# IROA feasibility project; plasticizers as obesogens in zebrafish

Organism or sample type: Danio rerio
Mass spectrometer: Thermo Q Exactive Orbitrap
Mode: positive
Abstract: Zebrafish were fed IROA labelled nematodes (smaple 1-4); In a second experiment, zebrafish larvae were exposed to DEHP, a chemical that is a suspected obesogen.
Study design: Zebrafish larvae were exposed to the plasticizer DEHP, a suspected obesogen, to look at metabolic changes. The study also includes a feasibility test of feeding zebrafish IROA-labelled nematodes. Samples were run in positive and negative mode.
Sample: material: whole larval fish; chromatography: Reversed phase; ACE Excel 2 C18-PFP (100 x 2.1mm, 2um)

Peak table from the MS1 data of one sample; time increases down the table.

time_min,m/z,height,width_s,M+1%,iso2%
8.51,70.028,6.8e4,2,-,-
8.51,511.152,5.5e4,2,-,-
8.51,157.061,4.9e4,2,-,-
8.51,233.992,4.4e4,2,-,-
8.51,130.024,1.9e5,2,-,-
8.51,285.521,1.7e5,1,-,-
8.51,278.159,1.6e5,3,-,-
8.51,125.023,1.6e5,2,-,-
8.51,190.002,1.4e5,3,-,-
8.51,158.526,1.1e5,2,-,-
8.51,272.053,8.6e4,2,-,-
8.51,278.060,8.5e4,3,-,-
8.51,738.224,8.3e4,2,43,-
8.51,107.013,8.2e4,2,-,-
8.51,292.174,5.5e4,3,-,-
8.51,276.951,5.2e4,2,-,-
8.51,217.997,5.2e4,3,-,-
8.51,201.050,5.1e4,2,-,-
8.51,108.536,4.6e4,3,-,-
8.51,527.113,4.5e4,2,-,-
8.51,354.096,4.3e4,3,-,-
8.51,130.016,4.2e4,2,-,-
8.51,135.510,3.9e4,2,-,-
8.52,257.008,1.8e5,2,5,-
8.52,318.049,9.9e4,3,-,-
8.52,231.028,6.0e4,2,-,-
8.52,331.079,5.7e4,3,-,-
8.52,108.494,5.5e4,3,-,-
8.52,329.042,4.1e4,2,-,-
8.52,260.149,6.3e4,2,-,-
8.52,353.156,4.9e4,2,-,-
8.52,314.073,3.8e4,3,-,-
8.53,306.190,2.0e5,3,14,-
8.53,253.104,5.0e4,5,-,-
8.53,181.083,4.1e4,2,-,-
8.53,169.049,3.8e4,2,-,-
8.53,204.102,3.7e4,2,-,-
8.53,329.156,9.4e4,2,-,-
8.53,125.096,6.5e4,6,-,-
8.53,95.086,3.6e4,3,-,-
8.53,115.075,1.5e5,4,9,-
8.53,143.070,3.9e4,3,-,-
8.54,97.065,3.6e4,3,-,-
8.54,299.089,7.4e4,2,-,-
8.55,285.130,1.3e5,2,12,-
8.55,363.237,5.1e4,2,-,-
8.55,82.019,3.9e4,9,-,-
8.57,175.096,2.3e5,3,8,-
8.57,89.507,1.9e5,4,-,-
8.57,139.075,6.5e4,5,-,-
8.57,83.517,6.2e4,8,-,-
8.57,70.514,4.5e4,12,-,-
8.57,254.069,3.9e4,3,-,-
8.57,136.544,1.6e5,3,-,-
8.57,129.091,5.6e4,6,-,-
8.57,148.553,3.9e4,3,-,-
8.58,90.507,6.1e4,2,-,-
8.59,235.094,9.5e4,3,-,-
8.59,213.112,9.1e4,3,14,-
8.59,269.135,6.4e4,5,-,-
8.61,290.159,5.4e4,2,-,-
8.61,313.162,2.1e5,2,14,-
8.61,295.114,1.4e5,2,13,-
8.61,90.503,9.3e4,16,-,-
8.61,311.088,4.8e4,2,-,-
8.61,225.111,3.8e4,3,-,-
8.62,89.507,2.0e5,5,-,-
8.62,73.532,6.9e4,19,-,-
8.62,83.517,7.9e4,10,-,-
8.62,265.104,5.9e4,3,16,-
8.62,138.055,5.3e4,3,-,-
8.63,120.044,5.7e4,2,-,-
8.63,156.042,1.7e5,88,-,-
8.64,90.550,9.1e4,6,-,-
8.64,83.536,8.9e4,18,-,-
8.64,222.134,4.5e4,2,-,-
8.64,93.024,3.7e4,14,-,-
8.65,99.014,9.9e4,27,-,-
8.65,90.506,6.7e4,2,-,-
8.65,168.110,4.4e4,3,-,-
8.66,363.237,7.2e4,2,-,-
8.66,90.521,7.7e4,5,-,-
8.66,181.122,5.3e4,3,-,-
8.66,266.160,3.8e4,2,-,-
8.66,287.088,8.5e4,2,16,-
8.66,200.101,6.0e4,2,-,-
8.66,355.172,5.0e4,3,-,-
8.66,294.190,4.1e4,3,-,-
8.67,341.157,9.7e4,2,-,-
8.67,177.040,3.7e4,8,-,-
8.67,167.055,2.5e5,7,-,-
8.68,83.037,6.0e4,5,-,-
8.68,144.031,5.1e4,7,-,-
8.68,90.548,1.0e5,31,-,-
8.69,190.071,1.9e5,7,-,-
8.69,102.062,6.5e4,4,-,-
8.69,70.514,4.5e4,16,-,-
8.69,102.060,8.5e4,17,-,-
8.69,345.131,6.7e4,2,14,-
8.69,324.200,5.0e4,2,-,-
8.69,305.123,4.1e4,2,-,-
8.69,313.162,3.5e4,3,-,-
8.70,349.114,8.5e4,2,18,-
8.70,130.509,5.2e4,68,-,-
8.70,283.115,2.6e5,2,14,-
8.70,278.159,1.2e5,2,-,-
8.70,115.075,1.0e5,4,-,-
8.70,271.152,8.1e4,3,14,-
8.70,299.089,6.7e4,2,-,-
8.70,297.130,5.3e4,6,-,-
8.71,89.507,1.9e5,3,-,-
8.71,73.532,6.9e4,6,-,-
8.72,139.051,3.0e5,2,-,-
8.72,100.029,1.8e5,296,-,-
8.72,212.140,9.8e4,2,-,-
8.72,153.050,5.0e4,2,-,-
8.72,164.558,4.5e4,2,-,-
8.72,363.237,1.8e5,3,21,-
8.72,90.550,6.4e4,2,-,-
8.72,221.609,5.2e4,3,30,-
8.72,385.218,3.6e4,3,-,-
8.73,181.099,1.2e5,2,28,-
8.73,201.096,5.4e4,3,-,-
8.73,361.190,4.0e4,2,31,-
8.74,241.105,8.8e4,2,6,-
8.74,285.130,9.5e4,4,-,-
8.74,245.137,4.1e4,2,-,-
8.75,91.524,1.3e5,44,-,-
8.75,89.507,1.9e5,2,-,-
8.75,311.146,7.6e4,5,21,-
8.75,156.049,3.5e4,4,-,-
8.75,169.086,9.8e4,7,-,-
8.75,155.070,7.7e4,6,-,-
8.75,90.507,6.1e4,3,-,-
8.75,147.044,5.8e4,7,-,-
8.75,267.120,3.5e4,5,-,-
8.77,110.522,1.4e5,164,-,-
8.77,140.055,5.8e4,14,-,-
8.77,123.040,5.3e4,139,-,-
8.77,341.157,6.2e4,3,22,-
8.77,291.120,4.6e4,4,-,-
8.78,83.517,6.5e4,3,-,-
8.78,193.083,5.9e4,3,-,-
8.78,108.536,4.9e4,7,-,-
8.78,255.943,4.2e4,88,-,-
8.78,208.096,1.8e5,2,14,-
8.78,121.556,1.4e5,4,-,-
8.78,111.080,8.0e4,6,-,-
8.78,201.088,7.4e4,3,-,-
8.78,188.128,5.4e4,3,-,-
8.78,130.086,5.4e4,4,-,-
8.78,77.999,5.0e4,27,-,-
8.79,142.070,2.4e5,3,-,-
8.79,119.054,3.7e4,3,-,-
8.79,142.123,7.6e4,3,-,-
8.79,101.096,7.4e4,3,-,-
8.79,145.122,4.2e4,3,-,-
8.80,130.562,2.4e5,3,-,-
8.80,194.175,1.5e5,4,10,-
8.80,247.085,5.6e4,3,-,-
8.80,108.518,3.8e4,2,-,-
8.80,277.104,5.5e4,3,-,-
8.80,90.550,8.3e4,2,-,-
8.80,171.005,4.2e4,140,-,-
8.81,91.024,1.9e5,224,-,-
8.81,83.037,6.6e4,15,-,-
8.81,82.019,4.1e4,5,-,-
8.81,90.506,6.7e4,2,-,-
8.82,217.133,7.1e4,2,-,-
8.83,341.193,4.8e4,2,-,-
8.84,183.101,6.3e4,3,-,-
8.84,90.506,6.1e4,4,-,-
8.84,324.200,6.6e4,2,-,-
8.84,345.130,5.4e4,2,20,-
8.85,313.162,1.7e5,3,20,-
8.85,212.101,9.3e4,2,-,-
8.85,175.133,4.0e4,4,-,-
8.86,197.115,6.7e4,5,-,-
8.86,285.130,1.3e5,2,14,-
8.87,211.133,6.3e4,3,21,-
8.87,251.125,1.1e5,5,17,-
8.87,325.162,3.9e4,3,-,-
8.88,202.144,5.1e4,2,-,-
8.88,184.133,4.0e4,2,-,-
8.89,73.532,7.4e4,11,-,-
8.90,245.137,1.3e5,2,12,-
8.90,295.114,4.3e4,2,-,-
8.90,171.564,4.2e4,2,-,-
8.91,90.506,7.0e4,5,-,-
8.91,345.152,7.6e4,3,16,-
8.92,179.063,8.8e4,3,16,-
8.92,162.008,5.2e4,88,-,-
8.92,182.190,3.9e4,3,-,-
8.92,297.130,3.7e4,2,-,-
8.93,341.157,1.5e5,3,17,-
8.93,234.133,8.8e4,3,-,-
8.93,293.135,6.1e4,8,-,-
8.93,90.507,5.1e4,2,-,-
8.93,287.088,4.9e4,3,-,-
8.93,336.201,4.8e4,2,-,-
8.94,217.107,3.0e5,3,11,-
8.94,90.521,7.8e4,2,-,-
8.94,266.160,6.1e4,2,-,-
8.94,294.190,3.7e4,3,-,-
8.94,345.227,3.6e4,2,-,-
8.94,91.524,1.2e5,8,-,-
8.94,363.237,4.6e4,3,24,-
8.95,131.534,5.1e4,1,-,-
8.95,167.085,5.0e4,2,-,-
8.95,70.514,4.1e4,2,-,-
8.95,89.507,2.1e5,13,-,-
8.95,253.177,1.2e5,2,13,-
8.95,195.174,4.8e4,2,-,-
8.95,213.185,4.1e4,2,-,-
8.95,227.128,4.1e4,4,-,-
8.96,309.226,1.5e5,4,15,-
8.96,177.164,5.3e4,2,-,-
8.96,280.174,4.4e4,3,-,-
8.96,82.022,1.8e5,6,-,-
8.96,83.517,8.7e4,8,-,-
8.96,326.253,3.9e4,5,-,-
8.97,331.208,1.3e5,4,18,-
8.97,365.119,8.9e4,2,19,-
8.97,343.172,4.5e4,6,-,-
8.98,285.130,1.9e5,3,14,-
8.98,265.104,4.1e4,5,-,-
8.99,153.054,1.7e5,10,9,-
9.00,70.514,5.1e4,8,-,-
9.00,111.117,3.5e4,8,-,-
9.00,102.062,7.1e4,9,-,-
9.01,129.127,1.3e5,7,9,-
9.01,327.177,3.6e4,5,-,-
9.01,363.236,6.3e4,4,21,-
9.02,73.532,6.5e4,2,-,-
9.02,201.096,4.3e4,3,-,-
9.02,225.111,4.8e4,3,-,-
9.03,345.227,9.4e4,4,-,-
9.04,207.158,3.0e5,3,11,-
9.04,229.141,1.6e5,3,-,-
9.04,83.517,8.1e4,7,-,-
9.04,237.201,4.2e4,3,-,-
9.04,387.198,3.9e4,2,-,-
9.04,224.185,1.2e5,2,11,-
9.04,327.140,3.9e4,7,-,-
9.05,311.146,4.5e4,4,-,-
9.06,89.507,2.0e5,2,-,-
9.07,97.991,1.5e5,223,-,-
9.07,102.006,9.7e4,9,-,-
9.07,221.609,8.9e4,2,28,-
9.07,380.265,4.5e4,2,-,-
9.08,90.548,9.5e4,7,-,-
9.08,201.112,7.9e4,5,-,-
9.08,83.037,6.3e4,9,-,-
9.08,177.127,6.1e4,3,-,-
9.09,112.018,2.9e5,372,-,-
9.09,218.138,9.3e4,3,-,-
9.09,343.172,5.5e4,3,-,-
9.09,223.093,4.9e4,3,-,-
9.09,130.522,5.7e4,89,-,-
9.10,183.102,1.2e5,3,-,-
9.10,239.088,3.7e4,3,-,-
9.11,83.517,6.9e4,2,-,-
9.12,399.199,6.0e4,3,26,-
9.12,363.237,4.5e4,2,-,-
9.12,102.509,3.6e4,25,-,-
9.12,90.521,9.3e4,5,-,-
9.13,82.019,3.6e4,5,-,-
9.14,70.514,3.9e4,2,-,-
9.14,82.022,2.0e5,8,-,-
9.14,272.148,5.3e4,6,-,-
9.15,89.507,2.0e5,8,-,-
9.15,248.111,1.2e5,2,16,-
9.15,277.104,1.1e5,6,-,-
9.15,236.110,9.4e4,2,16,12
9.15,177.060,6.3e4,3,-,-
9.15,255.122,6.2e4,6,-,-
9.15,158.046,3.7e4,2,-,-
9.15,256.129,2.3e5,3,-,-
9.15,202.122,9.2e4,4,-,-
9.15,162.054,6.8e4,2,-,-
9.15,190.105,6.4e4,2,-,-
9.15,211.135,4.1e4,3,-,-
9.16,244.128,2.1e5,2,-,-
9.16,113.059,6.8e4,5,-,-
9.16,197.120,1.1e5,2,-,-
9.16,83.517,7.5e4,4,-,-
9.18,387.198,1.1e5,3,20,-
9.18,73.532,7.8e4,16,-,-
9.19,345.151,8.9e4,3,13,-
9.19,269.135,8.7e4,10,-,-
9.19,291.120,4.4e4,5,-,-
9.19,337.161,3.7e4,7,-,-
9.19,177.127,1.8e5,3,14,-
9.21,102.007,8.6e4,6,-,-
9.21,99.014,8.1e4,38,-,-
9.21,77.999,4.3e4,13,-,-
9.21,249.109,3.8e4,3,-,-
9.21,265.082,3.7e4,2,-,-
9.21,177.148,6.4e4,3,-,-
9.21,70.514,5.5e4,5,-,-
9.21,329.193,5.1e4,2,-,-
9.21,90.550,4.7e4,2,-,-
9.21,267.157,4.0e4,3,-,-
9.22,199.130,8.3e4,3,-,-
9.22,97.534,5.3e4,79,-,-
9.22,89.507,1.9e5,4,-,-
9.22,227.128,7.2e4,4,-,-
9.22,157.122,4.1e4,3,-,-
9.22,83.517,7.8e4,5,-,-
9.22,277.141,5.8e4,2,-,-
9.23,219.137,6.5e4,2,-,-
9.23,209.117,4.3e4,3,-,-
9.23,144.053,3.7e4,2,-,-
9.24,125.096,3.0e5,2,9,-
9.24,143.106,1.0e5,3,-,-
9.24,134.546,8.1e4,2,-,-
9.24,268.085,7.1e4,2,-,-
9.24,211.094,6.9e4,2,-,-
9.24,139.111,4.3e4,7,-,-
9.24,97.101,3.7e4,2,-,-
9.24,143.551,2.9e5,2,-,-
9.24,153.091,7.3e4,4,-,-
9.24,251.184,5.5e4,2,-,-
9.24,175.573,5.3e4,2,-,-
9.24,268.212,3.8e4,2,-,-
9.25,293.076,5.4e4,2,-,-
9.25,70.514,4.7e4,6,-,-
9.26,102.060,9.4e4,54,-,-
9.26,307.091,3.9e4,2,-,-
9.26,339.140,4.1e4,9,-,-
9.27,102.063,5.1e4,2,-,-
9.27,91.528,3.6e4,48,-,-
9.28,82.022,2.0e5,7,-,-
9.28,111.522,7.1e4,90,-,-
9.30,89.507,1.9e5,2,-,-
9.30,109.101,1.3e5,3,9,-
9.30,127.111,8.7e4,3,-,-
9.30,147.062,5.1e4,3,-,-
9.30,343.172,4.0e4,4,-,-
9.30,155.106,1.2e5,3,13,-
9.30,195.099,8.7e4,2,-,-
9.30,173.117,6.1e4,2,-,-
9.30,295.094,4.9e4,4,-,-
9.31,257.136,5.5e4,4,-,-
9.31,279.120,2.4e5,4,17,-
9.31,82.022,2.0e5,5,-,-
9.31,274.165,1.2e5,4,-,-
9.31,82.019,3.9e4,7,-,-
9.31,111.537,1.1e5,173,-,-
9.31,90.503,8.8e4,5,-,-
9.31,393.244,5.7e4,3,-,-
9.32,327.141,5.0e4,6,-,-
9.32,267.120,9.5e4,5,-,-
9.33,83.517,8.8e4,1,-,-
9.33,77.999,4.7e4,14,-,-
9.34,131.533,4.2e4,1,-,-
9.34,83.037,6.6e4,15,-,-
9.35,90.550,7.6e4,2,-,-
9.35,205.060,7.2e4,3,-,-
9.36,168.016,9.5e4,196,-,-
9.36,90.506,6.9e4,2,-,-
9.36,139.075,5.6e4,3,-,-
9.36,222.170,9.3e4,4,-,-
9.36,108.536,4.4e4,3,-,-
9.37,236.185,2.7e5,3,13,-
9.37,83.517,7.2e4,2,-,-
9.37,229.083,4.0e4,3,-,-
9.37,73.065,2.4e5,3,6,-
9.37,144.559,1.2e5,3,-,-
9.37,156.067,9.4e4,4,18,-
9.37,159.065,5.1e4,2,-,-
9.37,135.554,4.9e4,4,-,-
9.38,201.112,8.3e4,4,-,-
9.38,245.137,3.6e4,3,-,-
9.39,73.532,7.8e4,3,-,-
9.39,256.169,4.9e4,3,-,-
9.39,186.019,6.7e4,89,-,-
9.40,90.548,9.6e4,33,-,-
9.40,185.023,1.8e5,141,-,-
9.40,83.517,8.2e4,1,-,-
9.40,90.507,6.4e4,4,-,-
9.40,89.507,1.9e5,5,-,-
9.41,109.042,5.7e4,88,-,-
9.41,82.022,2.0e5,6,-,-
9.41,251.124,1.4e5,3,12,-
9.42,229.143,5.6e4,3,-,-
9.42,246.169,4.6e4,3,-,-
9.42,251.162,1.6e5,2,17,-
9.42,102.006,9.1e4,10,-,-
9.42,211.169,7.6e4,2,14,-
9.42,83.517,7.5e4,4,-,-
9.44,228.133,7.4e4,2,-,-
9.44,195.137,4.4e4,5,-,-
9.44,309.167,3.9e4,4,-,-
9.45,89.507,2.0e5,2,-,-
9.46,262.165,7.1e4,3,-,-
9.46,267.120,2.5e5,3,13,-
9.46,73.532,6.8e4,8,-,-
9.46,90.550,6.2e4,1,-,-
9.46,127.075,6.0e4,3,-,-
